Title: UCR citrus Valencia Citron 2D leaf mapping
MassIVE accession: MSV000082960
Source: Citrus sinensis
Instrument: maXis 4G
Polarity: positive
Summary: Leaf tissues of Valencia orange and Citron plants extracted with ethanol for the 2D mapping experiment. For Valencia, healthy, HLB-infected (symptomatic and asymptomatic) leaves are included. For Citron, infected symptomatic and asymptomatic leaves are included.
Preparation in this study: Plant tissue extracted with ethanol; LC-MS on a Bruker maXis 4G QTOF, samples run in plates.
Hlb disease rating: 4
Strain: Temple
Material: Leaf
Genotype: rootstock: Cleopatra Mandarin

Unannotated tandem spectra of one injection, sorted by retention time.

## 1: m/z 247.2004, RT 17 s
mz: 247.1975, height: 266 / mz: 228.0518, height: 140 / mz: 210.9833, height: 32
mz: 203.1077, height: 45 / mz: 182.0469, height: 31 / mz: 175.1159, height: 36
mz: 175.0403, height: 73 / mz: 174.1093, height: 28 / mz: 174.0395, height: 274
mz: 171.0396, height: 31 / mz: 170.0440, height: 39 / mz: 167.0199, height: 53
mz: 163.0681, height: 32 / mz: 159.0045, height: 30 / mz: 144.1004, height: 420
mz: 144.0314, height: 34 / mz: 138.0540, height: 30 / mz: 130.0852, height: 69
mz: 128.0310, height: 88 / mz: 117.1058, height: 28 / mz: 116.1061, height: 76
mz: 114.0278, height: 49 / mz: 105.1071, height: 111 / mz: 104.1052, height: 1000
mz: 104.0849, height: 35 / mz: 95.0129, height: 34 / mz: 87.0427, height: 43
mz: 85.0285, height: 73

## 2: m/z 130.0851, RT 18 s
mz: 130.0852, height: 1000 / mz: 84.0796, height: 123

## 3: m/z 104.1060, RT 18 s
mz: 104.1061, height: 1000 / mz: 87.0441, height: 172 / mz: 87.0036, height: 12
mz: 86.0628, height: 31

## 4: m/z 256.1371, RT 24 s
mz: 244.0379, height: 76 / mz: 239.1096, height: 432 / mz: 239.0815, height: 150
mz: 238.0910, height: 113 / mz: 229.0470, height: 177 / mz: 228.0180, height: 84
mz: 226.0761, height: 103 / mz: 221.0665, height: 307 / mz: 213.0511, height: 138
mz: 205.0488, height: 125 / mz: 203.0546, height: 1000 / mz: 189.0180, height: 81
mz: 181.0708, height: 84 / mz: 178.0443, height: 98 / mz: 175.0571, height: 157
mz: 163.0580, height: 548 / mz: 157.0468, height: 221 / mz: 157.0081, height: 192
mz: 156.0789, height: 69 / mz: 150.9945, height: 79 / mz: 150.0551, height: 81
mz: 145.0489, height: 496 / mz: 129.0164, height: 206 / mz: 124.0357, height: 150
mz: 119.0330, height: 108 / mz: 101.0594, height: 128 / mz: 97.0316, height: 81
mz: 85.0278, height: 393

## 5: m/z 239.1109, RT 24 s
mz: 222.1090, height: 127 / mz: 220.0962, height: 146 / mz: 217.0723, height: 121
mz: 214.9357, height: 139 / mz: 212.1666, height: 200 / mz: 207.0666, height: 158
mz: 203.0575, height: 139 / mz: 197.1024, height: 133 / mz: 197.0597, height: 151
mz: 196.0965, height: 703 / mz: 196.0553, height: 133 / mz: 194.0834, height: 146
mz: 193.0946, height: 164 / mz: 190.0791, height: 151 / mz: 181.9479, height: 127
mz: 164.0572, height: 358 / mz: 163.0599, height: 115 / mz: 158.0070, height: 133
mz: 157.0103, height: 164 / mz: 146.0418, height: 176 / mz: 145.0466, height: 1000
mz: 131.9712, height: 115 / mz: 127.0366, height: 260 / mz: 109.0275, height: 146
mz: 97.0285, height: 158 / mz: 91.0384, height: 127 / mz: 85.0274, height: 945
mz: 84.0787, height: 164

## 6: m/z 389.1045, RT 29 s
mz: 389.0993, height: 1000 / mz: 327.1547, height: 63 / mz: 314.0734, height: 55
mz: 313.0678, height: 158 / mz: 283.0241, height: 55 / mz: 263.0438, height: 77
mz: 259.0908, height: 91 / mz: 256.0446, height: 91 / mz: 254.0574, height: 57
mz: 251.0466, height: 88 / mz: 242.0403, height: 52 / mz: 230.0440, height: 78
mz: 227.0412, height: 113 / mz: 213.0370, height: 52 / mz: 205.0323, height: 72
mz: 180.0564, height: 62 / mz: 180.0402, height: 57 / mz: 170.9940, height: 107
mz: 167.0711, height: 68 / mz: 162.0378, height: 52 / mz: 152.9873, height: 53
mz: 147.0415, height: 158 / mz: 145.0518, height: 52 / mz: 141.0100, height: 60
mz: 140.0812, height: 93 / mz: 136.0196, height: 55 / mz: 133.0584, height: 53
mz: 121.0575, height: 52

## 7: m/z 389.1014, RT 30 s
mz: 389.1027, height: 1000 / mz: 387.0595, height: 56 / mz: 379.0901, height: 55
mz: 344.1472, height: 47 / mz: 343.0746, height: 50 / mz: 334.0714, height: 64
mz: 323.0442, height: 47 / mz: 279.0242, height: 47 / mz: 274.0443, height: 49
mz: 269.0579, height: 49 / mz: 259.0935, height: 72 / mz: 253.0331, height: 70
mz: 252.0866, height: 47 / mz: 251.0588, height: 50 / mz: 247.0152, height: 76
mz: 239.0468, height: 73 / mz: 234.9922, height: 49 / mz: 227.0989, height: 73
mz: 193.0857, height: 50 / mz: 185.1337, height: 55 / mz: 172.0665, height: 52
mz: 171.0422, height: 186 / mz: 161.0219, height: 46 / mz: 144.0243, height: 46
mz: 142.0597, height: 47 / mz: 141.0805, height: 50 / mz: 140.0815, height: 52
mz: 112.9895, height: 47

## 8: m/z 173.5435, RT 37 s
mz: 171.0416, height: 1000 / mz: 162.1620, height: 31 / mz: 162.0323, height: 168
mz: 158.9957, height: 23 / mz: 158.0043, height: 20 / mz: 150.0149, height: 56
mz: 146.9884, height: 35 / mz: 146.9615, height: 26 / mz: 142.9896, height: 23
mz: 142.0584, height: 45 / mz: 140.0010, height: 34 / mz: 139.0094, height: 44
mz: 137.0297, height: 41 / mz: 133.0135, height: 54 / mz: 132.1021, height: 25
mz: 128.9861, height: 48 / mz: 128.0262, height: 101 / mz: 127.0387, height: 35
mz: 125.0021, height: 37 / mz: 123.0250, height: 29 / mz: 115.0779, height: 35
mz: 115.0059, height: 50 / mz: 114.9879, height: 25 / mz: 113.9408, height: 32
mz: 105.0083, height: 28 / mz: 86.9838, height: 25 / mz: 86.0363, height: 28

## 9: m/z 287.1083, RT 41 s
mz: 287.1077, height: 1000 / mz: 282.0269, height: 52 / mz: 281.9201, height: 75
mz: 280.1111, height: 49 / mz: 269.0596, height: 61 / mz: 265.0346, height: 68
mz: 262.9458, height: 73 / mz: 247.1052, height: 75 / mz: 247.0426, height: 80
mz: 244.0519, height: 112 / mz: 243.9563, height: 49 / mz: 236.9703, height: 80
mz: 234.9476, height: 59 / mz: 234.0531, height: 87 / mz: 219.0552, height: 56
mz: 214.9970, height: 56 / mz: 207.0538, height: 94 / mz: 192.9868, height: 82
mz: 191.9171, height: 52 / mz: 187.9753, height: 49 / mz: 180.0147, height: 80
mz: 168.9259, height: 54 / mz: 164.0653, height: 52 / mz: 156.9988, height: 70
mz: 156.0706, height: 54 / mz: 153.0449, height: 68 / mz: 145.0100, height: 56
mz: 127.0424, height: 56

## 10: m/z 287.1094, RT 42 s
mz: 287.1122, height: 1000 / mz: 274.0788, height: 173 / mz: 266.1475, height: 134
mz: 259.0726, height: 124 / mz: 259.0126, height: 109 / mz: 252.9505, height: 129
mz: 247.9436, height: 149 / mz: 247.0598, height: 163 / mz: 242.0126, height: 168
mz: 235.0068, height: 144 / mz: 228.0520, height: 223 / mz: 227.0699, height: 139
mz: 203.0522, height: 252 / mz: 197.0099, height: 114 / mz: 193.0388, height: 114
mz: 191.0039, height: 134 / mz: 184.0690, height: 124 / mz: 181.9616, height: 139
mz: 176.0159, height: 109 / mz: 171.0813, height: 119 / mz: 169.0218, height: 109
mz: 139.0711, height: 149 / mz: 139.0075, height: 129 / mz: 138.0938, height: 129
mz: 127.0354, height: 183 / mz: 112.0730, height: 158 / mz: 111.0023, height: 139
mz: 95.0114, height: 119

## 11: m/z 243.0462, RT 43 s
mz: 243.0472, height: 1000 / mz: 241.1507, height: 52 / mz: 229.0800, height: 93
mz: 225.0892, height: 74 / mz: 218.9577, height: 77 / mz: 212.0948, height: 96
mz: 209.0286, height: 59 / mz: 207.1358, height: 59 / mz: 200.0723, height: 68
mz: 197.0549, height: 49 / mz: 189.0525, height: 253 / mz: 188.9478, height: 71
mz: 187.0322, height: 80 / mz: 184.9660, height: 52 / mz: 177.0526, height: 108
mz: 176.0237, height: 59 / mz: 175.0400, height: 136 / mz: 167.0607, height: 62
mz: 164.1005, height: 127 / mz: 159.9584, height: 74 / mz: 159.0448, height: 83
mz: 154.0121, height: 96 / mz: 147.0311, height: 77 / mz: 134.9418, height: 77
mz: 131.0488, height: 198 / mz: 128.0686, height: 77 / mz: 110.9781, height: 56
mz: 84.9576, height: 65

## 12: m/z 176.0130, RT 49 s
mz: 176.0094, height: 765 / mz: 170.9621, height: 736 / mz: 160.1985, height: 676
mz: 158.9711, height: 706 / mz: 157.9983, height: 471 / mz: 147.0369, height: 530
mz: 145.0331, height: 1000 / mz: 138.9514, height: 736 / mz: 134.9444, height: 882
mz: 119.0875, height: 882 / mz: 106.9877, height: 706 / mz: 96.9923, height: 618
